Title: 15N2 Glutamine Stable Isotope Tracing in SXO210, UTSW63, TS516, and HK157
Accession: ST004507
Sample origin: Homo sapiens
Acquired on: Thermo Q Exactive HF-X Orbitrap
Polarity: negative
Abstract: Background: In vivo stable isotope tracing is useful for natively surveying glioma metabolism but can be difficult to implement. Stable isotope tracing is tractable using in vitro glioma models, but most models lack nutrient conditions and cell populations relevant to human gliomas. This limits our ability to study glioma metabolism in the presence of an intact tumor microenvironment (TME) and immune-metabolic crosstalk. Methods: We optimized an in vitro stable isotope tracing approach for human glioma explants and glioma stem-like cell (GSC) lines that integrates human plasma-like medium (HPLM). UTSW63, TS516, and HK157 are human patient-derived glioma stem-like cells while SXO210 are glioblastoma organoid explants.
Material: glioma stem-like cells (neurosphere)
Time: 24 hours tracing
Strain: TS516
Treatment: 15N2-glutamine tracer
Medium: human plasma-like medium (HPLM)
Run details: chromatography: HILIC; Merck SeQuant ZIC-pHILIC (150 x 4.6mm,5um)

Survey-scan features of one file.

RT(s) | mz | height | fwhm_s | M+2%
826 | 71.014 | 7.7e4 | 85 | -
827 | 310.914 | 2.7e5 | 178 | -
827 | 354.921 | 5.0e4 | 26 | -
828 | 370.881 | 2.6e5 | 161 | -
828 | 292.904 | 5.9e4 | 86 | -
829 | 157.050 | 3.6e4 | 51 | -
832 | 101.024 | 2.4e5 | 146 | -
833 | 124.040 | 1.0e5 | 109 | -
833 | 224.847 | 5.1e4 | 12 | -
833 | 390.888 | 4.3e4 | 60 | -
834 | 572.843 | 8.3e4 | 104 | -
835 | 159.066 | 3.8e4 | 12 | -
836 | 474.866 | 9.6e4 | 150 | -
836 | 370.935 | 6.7e4 | 84 | -
836 | 224.845 | 6.0e4 | 25 | -
836 | 434.928 | 5.9e4 | 82 | -
836 | 534.887 | 4.0e4 | 75 | -
836 | 392.863 | 3.9e4 | 69 | -
839 | 180.017 | 1.1e5 | 118 | -
841 | 526.848 | 4.6e4 | 72 | -
841 | 103.040 | 4.4e4 | 18 | -
841 | 566.840 | 4.2e4 | 25 | -
841 | 113.061 | 4.0e4 | 49 | -
842 | 214.981 | 4.1e5 | 140 | -
842 | 178.972 | 5.0e4 | 6 | -
842 | 184.938 | 4.8e4 | 131 | -
842 | 118.993 | 3.7e4 | 40 | -
843 | 274.947 | 7.4e4 | 93 | -
843 | 234.999 | 4.3e4 | 49 | -
844 | 410.928 | 7.0e4 | 49 | -
847 | 195.905 | 3.4e5 | 15 | -
847 | 490.840 | 6.8e4 | 112 | -
847 | 251.947 | 6.6e4 | 132 | -
847 | 396.888 | 6.0e4 | 101 | -
847 | 178.972 | 4.3e4 | 6 | -
847 | 310.902 | 3.7e4 | 15 | -
848 | 352.925 | 1.3e5 | 139 | -
848 | 263.035 | 6.9e4 | 102 | -
848 | 332.950 | 4.5e4 | 93 | -
849 | 140.986 | 4.0e4 | 9 | -
850 | 256.991 | 3.5e5 | 137 | -
850 | 232.937 | 1.4e5 | 133 | -
850 | 334.969 | 4.5e4 | 25 | -
851 | 438.899 | 6.6e4 | 119 | -
853 | 141.048 | 5.3e4 | 48 | -
853 | 237.091 | 3.6e4 | 27 | -
854 | 139.007 | 5.6e4 | 78 | -
854 | 98.967 | 3.9e4 | 22 | -
854 | 312.911 | 3.7e4 | 37 | -
855 | 488.905 | 4.2e4 | 74 | -
856 | 466.868 | 4.2e4 | 51 | -
856 | 214.926 | 4.1e4 | 32 | -
857 | 187.097 | 3.6e4 | 37 | -
859 | 99.006 | 5.0e5 | 12 | -
859 | 121.031 | 1.1e5 | 83 | -
859 | 430.860 | 7.1e4 | 72 | -
860 | 94.993 | 5.8e5 | 122 | -
861 | 196.970 | 1.3e5 | 101 | -
861 | 76.970 | 1.1e5 | 13 | -
861 | 178.972 | 6.1e4 | 22 | -
861 | 194.910 | 5.5e4 | 12 | -
861 | 99.020 | 3.7e4 | 39 | -
862 | 73.018 | 3.7e4 | 21 | -
863 | 208.934 | 4.5e5 | 124 | -
863 | 252.944 | 4.6e4 | 65 | -
863 | 96.977 | 3.8e4 | 38 | -
864 | 195.905 | 3.2e5 | 14 | -
864 | 309.170 | 4.6e4 | 27 | -
864 | 294.993 | 4.0e4 | 51 | -
864 | 179.009 | 3.7e4 | 72 | -
868 | 101.062 | 6.8e4 | 6 | -
868 | 452.884 | 4.5e4 | 13 | -
869 | 172.970 | 3.8e5 | 135 | -
869 | 292.958 | 2.1e5 | 132 | -
869 | 392.917 | 1.1e5 | 98 | -
869 | 238.993 | 5.4e4 | 61 | -
869 | 448.871 | 5.0e4 | 48 | -
869 | 99.009 | 3.7e4 | 5 | -
870 | 120.972 | 6.1e4 | 118 | -
870 | 164.011 | 4.3e4 | 8 | -
870 | 352.883 | 3.8e4 | 97 | -
874 | 169.992 | 1.6e5 | 141 | -
879 | 169.030 | 3.7e5 | 9 | -
879 | 73.017 | 5.6e4 | 16 | -
880 | 384.956 | 2.6e5 | 7 | -
880 | 76.988 | 2.5e5 | 13 | -
880 | 168.985 | 2.5e5 | 9 | -
882 | 168.949 | 3.7e5 | 6 | -
882 | 384.833 | 2.6e5 | 6 | -
884 | 168.985 | 5.0e5 | 14 | -
884 | 168.983 | 3.4e5 | 7 | -
884 | 168.994 | 3.1e5 | 12 | -
884 | 297.047 | 1.2e5 | 12 | -
884 | 78.919 | 7.1e4 | 40 | -
884 | 224.843 | 5.6e4 | 5 | -
884 | 314.078 | 3.7e4 | 12 | -
885 | 111.020 | 5.8e4 | 11 | -
885 | 74.025 | 4.9e4 | 12 | -
885 | 111.006 | 4.3e4 | 12 | -
888 | 101.061 | 7.1e5 | 8 | -
888 | 169.029 | 6.2e5 | 12 | -
888 | 241.056 | 3.0e5 | 16 | -
888 | 83.025 | 9.1e4 | 10 | -
888 | 221.049 | 4.8e4 | 10 | -
888 | 385.023 | 3.9e4 | 14 | -
888 | 385.030 | 3.7e4 | 12 | -
889 | 94.980 | 6.5e5 | 16 | -
889 | 169.000 | 9.1e4 | 14 | -
889 | 80.917 | 8.3e4 | 14 | -
889 | 246.981 | 7.4e4 | 16 | -
889 | 75.962 | 6.6e4 | 11 | -
889 | 85.004 | 5.9e4 | 11 | -
889 | 84.009 | 5.8e4 | 14 | -
890 | 385.009 | 6.2e4 | 11 | -
891 | 168.949 | 5.9e5 | 7 | -
891 | 169.031 | 3.9e5 | 5 | -
891 | 225.025 | 2.6e5 | 16 | -
896 | 385.115 | 2.5e5 | 15 | -
897 | 116.997 | 7.0e4 | 14 | -
897 | 111.006 | 4.4e4 | 16 | -
898 | 362.969 | 6.6e4 | 22 | -
898 | 223.022 | 4.7e4 | 21 | -
899 | 384.829 | 4.6e5 | 11 | -
899 | 165.986 | 3.5e5 | 19 | -
899 | 221.049 | 4.3e4 | 15 | -
901 | 196.059 | 4.8e5 | 19 | -
901 | 240.059 | 4.8e5 | 19 | 4
901 | 224.028 | 3.7e5 | 19 | -
901 | 313.078 | 2.0e5 | 19 | -
901 | 76.988 | 2.0e5 | 16 | -
901 | 196.984 | 1.9e5 | 18 | -
901 | 237.080 | 1.9e5 | 20 | -
901 | 297.047 | 1.2e5 | 16 | -
901 | 270.078 | 1.1e5 | 20 | -
901 | 224.845 | 1.0e5 | 8 | -
901 | 356.979 | 5.8e4 | 11 | -
901 | 73.017 | 5.2e4 | 13 | -
902 | 169.029 | 6.5e5 | 14 | -
903 | 169.001 | 1.3e5 | 26 | -
903 | 197.058 | 5.3e4 | 22 | -
903 | 371.065 | 5.1e4 | 14 | -
903 | 107.025 | 4.1e4 | 8 | -
904 | 168.985 | 5.8e5 | 22 | -
904 | 385.111 | 4.2e5 | 22 | -
904 | 98.024 | 1.2e5 | 28 | -
904 | 168.977 | 1.2e5 | 22 | -
904 | 384.928 | 7.6e4 | 37 | -
905 | 384.956 | 4.0e5 | 20 | -
905 | 87.045 | 2.7e5 | 9 | -
905 | 402.084 | 9.4e4 | 14 | -
905 | 80.917 | 8.1e4 | 16 | -
908 | 74.991 | 3.8e4 | 19 | -
909 | 384.949 | 1.1e5 | 20 | -
909 | 384.994 | 9.6e4 | 27 | -
910 | 385.009 | 9.7e4 | 18 | -
910 | 384.925 | 6.7e4 | 8 | -
910 | 125.035 | 3.6e4 | 21 | -
911 | 155.001 | 2.7e5 | 16 | -
911 | 384.933 | 7.9e4 | 9 | -
912 | 385.106 | 1.7e5 | 7 | -
918 | 169.007 | 5.9e4 | 6 | -
919 | 101.062 | 7.6e4 | 6 | -
923 | 168.974 | 4.4e4 | 14 | -
925 | 90.042 | 3.6e4 | 17 | -
926 | 165.040 | 4.6e5 | 9 | -
926 | 240.059 | 4.3e5 | 6 | -
926 | 224.028 | 3.9e5 | 8 | -
926 | 165.986 | 3.8e5 | 7 | -
926 | 76.988 | 2.7e5 | 9 | -
926 | 313.078 | 2.2e5 | 7 | -
926 | 91.022 | 2.2e5 | 10 | -
926 | 196.984 | 2.2e5 | 8 | -
926 | 96.244 | 1.9e5 | 10 | -
926 | 237.080 | 1.6e5 | 6 | -
926 | 92.011 | 1.4e5 | 10 | -
926 | 99.020 | 1.1e5 | 7 | -
926 | 297.047 | 1.1e5 | 6 | -
926 | 270.077 | 1.0e5 | 5 | -
926 | 149.009 | 1.0e5 | 9 | -
926 | 96.245 | 9.8e4 | 19 | -
926 | 246.981 | 9.2e4 | 8 | -
926 | 400.966 | 8.9e4 | 12 | -
926 | 102.019 | 8.7e4 | 9 | -
926 | 334.974 | 7.7e4 | 10 | -
926 | 75.962 | 7.5e4 | 8 | -
926 | 346.974 | 7.3e4 | 12 | -
926 | 93.009 | 6.9e4 | 8 | -
926 | 99.009 | 6.5e4 | 12 | -
926 | 175.062 | 5.8e4 | 6 | -
926 | 80.917 | 5.5e4 | 8 | -
926 | 93.018 | 5.2e4 | 10 | -
926 | 300.891 | 4.6e4 | 38 | -
926 | 386.114 | 4.5e4 | 9 | -
926 | 101.079 | 4.4e4 | 15 | -
926 | 178.030 | 4.4e4 | 9 | -
926 | 371.065 | 4.4e4 | 7 | -
926 | 121.066 | 3.6e4 | 16 | -
927 | 76.970 | 6.9e5 | 10 | -
927 | 92.025 | 1.8e5 | 9 | -
927 | 96.009 | 1.5e5 | 9 | -
